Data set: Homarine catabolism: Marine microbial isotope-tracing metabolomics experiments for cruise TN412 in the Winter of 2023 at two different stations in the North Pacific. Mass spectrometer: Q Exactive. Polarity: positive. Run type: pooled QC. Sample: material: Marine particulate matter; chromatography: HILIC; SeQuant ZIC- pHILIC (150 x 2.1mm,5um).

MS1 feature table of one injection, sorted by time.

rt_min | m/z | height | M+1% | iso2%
6.87 | 212.936 | 6.9e4 | - | -
6.87 | 129.957 | 6.5e4 | - | -
6.87 | 102.067 | 6.4e4 | - | -
6.87 | 76.076 | 6.2e4 | - | -
6.87 | 252.928 | 5.9e4 | - | -
6.87 | 358.919 | 5.2e4 | - | -
6.87 | 149.060 | 3.4e4 | - | -
6.87 | 130.958 | 3.1e4 | - | -
6.87 | 60.056 | 3.1e4 | - | -
6.87 | 199.169 | 3.0e4 | - | -
6.87 | 112.076 | 2.7e4 | - | -
6.88 | 142.086 | 6.6e4 | - | -
6.90 | 128.131 | 1.2e5 | - | -
6.90 | 167.090 | 4.4e4 | - | -
6.91 | 225.207 | 1.5e5 | - | -
6.91 | 186.113 | 8.1e4 | - | -
6.91 | 205.155 | 3.5e4 | - | -
6.91 | 548.865 | 3.4e4 | - | -
6.91 | 354.994 | 2.5e4 | - | -
6.93 | 174.137 | 1.8e5 | - | -
6.93 | 93.070 | 1.4e5 | - | -
6.93 | 192.123 | 9.0e4 | - | -
6.93 | 365.207 | 3.2e4 | - | -
6.93 | 203.092 | 3.0e4 | - | -
6.93 | 532.440 | 2.7e4 | - | -
6.93 | 162.076 | 2.5e4 | - | -
6.95 | 127.125 | 3.1e4 | - | -
6.95 | 355.368 | 2.9e4 | - | -
6.96 | 112.062 | 3.0e4 | - | -
6.96 | 257.267 | 2.7e4 | - | -
6.96 | 330.264 | 2.6e4 | - | -
6.99 | 66.035 | 2.7e4 | - | -
6.99 | 310.311 | 2.6e4 | - | -
6.99 | 282.030 | 2.4e4 | - | -
7.01 | 113.109 | 1.8e5 | - | -
7.01 | 164.092 | 3.0e4 | - | -
7.01 | 357.099 | 2.7e4 | - | -
7.01 | 226.211 | 2.5e4 | - | -
7.02 | 112.421 | 4.5e4 | - | -
7.02 | 147.080 | 3.1e4 | - | -
7.02 | 188.092 | 2.7e4 | - | -
7.02 | 213.160 | 2.5e4 | - | -
7.02 | 107.086 | 2.4e4 | - | -
7.04 | 228.123 | 3.5e4 | - | -
7.05 | 113.110 | 1.7e5 | - | -
7.05 | 112.025 | 3.3e4 | - | -
7.05 | 107.071 | 3.2e4 | - | -
7.05 | 484.899 | 2.6e4 | - | -
7.10 | 213.094 | 3.5e4 | - | -
7.10 | 166.050 | 3.1e4 | - | -
7.10 | 178.986 | 2.9e4 | - | -
7.11 | 93.045 | 2.8e4 | - | -
7.11 | 215.077 | 2.6e4 | - | -
7.13 | 233.112 | 3.0e4 | - | -
7.13 | 246.924 | 2.5e4 | - | -
7.13 | 188.128 | 2.4e4 | - | -
7.13 | 428.276 | 2.4e4 | - | -
7.13 | 251.223 | 2.3e4 | - | -
7.16 | 180.952 | 3.0e4 | - | -
7.16 | 217.089 | 2.9e4 | - | -
7.18 | 120.066 | 2.3e4 | - | -
7.19 | 131.118 | 3.2e4 | - | -
7.19 | 354.994 | 3.0e4 | - | -
7.19 | 154.086 | 3.0e4 | - | -
7.19 | 262.144 | 2.3e4 | - | -
7.21 | 138.043 | 6.0e4 | - | -
7.21 | 222.113 | 2.7e4 | - | -
7.21 | 286.916 | 2.6e4 | - | -
7.22 | 159.028 | 2.1e5 | 13 | -
7.22 | 158.081 | 4.9e4 | - | -
7.22 | 141.114 | 4.3e4 | - | -
7.22 | 330.264 | 2.7e4 | - | -
7.22 | 69.045 | 2.6e4 | - | -
7.22 | 121.105 | 2.5e4 | - | -
7.24 | 182.103 | 7.4e4 | - | -
7.24 | 150.027 | 3.2e4 | - | -
7.24 | 230.140 | 2.4e4 | - | -
7.24 | 72.045 | 2.3e4 | - | -
7.24 | 124.039 | 2.3e4 | - | -
7.25 | 87.092 | 1.4e5 | - | -
7.25 | 402.883 | 4.7e4 | - | -
7.25 | 85.077 | 4.3e4 | - | -
7.25 | 126.103 | 3.9e4 | - | -
7.25 | 114.067 | 3.7e4 | - | -
7.25 | 446.846 | 3.3e4 | - | -
7.25 | 99.092 | 3.2e4 | - | -
7.25 | 113.071 | 3.1e4 | - | -
7.25 | 464.883 | 3.0e4 | - | -
7.25 | 227.184 | 2.6e4 | - | -
7.27 | 138.049 | 9.2e4 | - | -
7.27 | 165.076 | 5.0e4 | - | -
7.27 | 112.421 | 4.1e4 | - | -
7.27 | 204.079 | 3.7e4 | - | -
7.27 | 156.991 | 3.2e4 | - | -
7.27 | 84.081 | 2.9e4 | - | -
7.27 | 150.078 | 2.6e4 | - | -
7.27 | 279.020 | 2.5e4 | - | -
7.27 | 317.997 | 2.4e4 | - | -
7.28 | 113.048 | 2.8e4 | - | -
7.28 | 257.267 | 2.6e4 | - | -
7.30 | 112.087 | 9.9e4 | - | -
7.30 | 140.959 | 4.8e4 | - | -
7.30 | 250.080 | 4.6e4 | - | -
7.31 | 74.061 | 9.5e4 | - | -
7.31 | 162.076 | 3.7e4 | - | -
7.33 | 226.053 | 2.8e4 | - | -
7.34 | 80.050 | 9.4e4 | - | -
7.34 | 212.139 | 4.9e4 | - | -
7.34 | 484.898 | 2.8e4 | - | -
7.36 | 228.098 | 7.5e4 | - | -
7.36 | 105.045 | 4.4e4 | - | -
7.36 | 239.149 | 2.6e4 | - | -
7.36 | 168.150 | 2.5e4 | - | -
7.39 | 112.087 | 1.0e5 | - | -
7.39 | 473.198 | 2.7e4 | - | -
7.41 | 102.055 | 2.8e4 | - | -
7.42 | 196.064 | 4.7e4 | - | -
7.42 | 365.207 | 2.9e4 | - | -
7.45 | 187.058 | 4.0e4 | - | -
7.45 | 164.136 | 3.9e4 | - | -
7.45 | 120.066 | 3.2e4 | - | -
7.47 | 151.116 | 4.7e4 | - | -
7.47 | 122.097 | 3.0e4 | - | -
7.47 | 89.060 | 2.8e4 | - | -
7.47 | 112.076 | 2.5e4 | - | -
7.48 | 107.061 | 2.6e4 | - | -
7.48 | 245.096 | 2.5e4 | - | -
7.50 | 154.086 | 2.7e4 | - | -
7.51 | 377.053 | 3.7e4 | - | -
7.51 | 171.138 | 2.8e4 | - | -
7.51 | 202.922 | 2.6e4 | - | -
7.53 | 128.070 | 4.0e4 | - | -
7.53 | 148.097 | 3.6e4 | - | -
7.53 | 89.080 | 2.9e4 | - | -
7.53 | 174.113 | 2.8e4 | - | -
7.53 | 244.191 | 2.6e4 | - | -
7.53 | 257.267 | 2.5e4 | - | -
7.54 | 151.144 | 6.0e4 | - | -
7.54 | 384.109 | 5.6e4 | - | -
7.54 | 77.073 | 4.6e4 | - | -
7.54 | 105.045 | 4.4e4 | - | -
7.54 | 401.125 | 4.3e4 | - | -
7.54 | 196.108 | 2.9e4 | - | -
7.54 | 355.368 | 2.7e4 | - | -
7.54 | 233.112 | 2.5e4 | - | -
7.54 | 239.149 | 2.5e4 | - | -
7.56 | 424.024 | 2.6e4 | - | -
7.57 | 206.046 | 3.6e4 | - | -
7.57 | 67.042 | 3.5e4 | - | -
7.57 | 139.988 | 3.4e4 | - | -
7.57 | 213.094 | 3.1e4 | - | -
7.59 | 191.139 | 3.9e4 | - | -
7.59 | 199.181 | 3.3e4 | - | -
7.59 | 106.053 | 2.9e4 | - | -
7.59 | 120.066 | 2.9e4 | - | -
7.61 | 285.145 | 6.4e4 | - | -
7.61 | 354.994 | 2.5e4 | - | -
7.61 | 72.045 | 2.4e4 | - | -
7.61 | 145.986 | 2.4e4 | - | -
7.62 | 139.018 | 6.5e4 | - | -
7.62 | 326.057 | 4.4e4 | - | -
7.62 | 437.161 | 2.4e4 | - | -
7.64 | 206.139 | 2.1e5 | 11 | -
7.64 | 112.421 | 3.7e4 | - | -
7.64 | 526.884 | 2.5e4 | - | -
7.64 | 122.071 | 2.4e4 | - | -
7.67 | 134.033 | 1.7e5 | - | -
7.67 | 113.048 | 8.5e4 | - | -
7.67 | 97.040 | 4.1e4 | - | -
7.67 | 97.065 | 2.7e4 | - | -
7.67 | 143.118 | 2.7e4 | - | -
7.67 | 104.037 | 2.6e4 | - | -
7.67 | 128.082 | 2.6e4 | - | -
7.68 | 160.097 | 9.6e4 | - | -
7.68 | 96.045 | 3.6e4 | - | -
7.68 | 119.055 | 3.0e4 | - | -
7.68 | 245.150 | 2.4e4 | - | -
7.70 | 96.056 | 2.9e4 | - | -
7.70 | 357.098 | 2.6e4 | - | -
7.71 | 170.129 | 2.4e4 | - | -
7.73 | 101.108 | 3.0e4 | - | -
7.73 | 382.082 | 2.7e4 | - | -
7.73 | 127.087 | 2.6e4 | - | -
7.74 | 207.018 | 4.3e4 | - | -
7.74 | 123.056 | 3.3e4 | - | -
7.74 | 317.997 | 2.9e4 | - | -
7.74 | 202.922 | 2.7e4 | - | -
7.76 | 95.061 | 2.2e5 | - | -
7.76 | 162.113 | 1.9e5 | - | -
7.76 | 152.071 | 1.5e5 | - | -
7.76 | 182.067 | 1.3e5 | - | -
7.76 | 174.113 | 5.1e4 | - | -
7.76 | 112.421 | 4.6e4 | - | -
7.76 | 215.077 | 3.8e4 | - | -
7.76 | 133.099 | 3.8e4 | - | -
7.76 | 166.050 | 3.2e4 | - | -
7.76 | 105.045 | 3.1e4 | - | -
7.77 | 66.035 | 2.5e4 | - | -
7.77 | 148.039 | 2.4e4 | - | -
7.79 | 125.108 | 7.7e4 | - | -
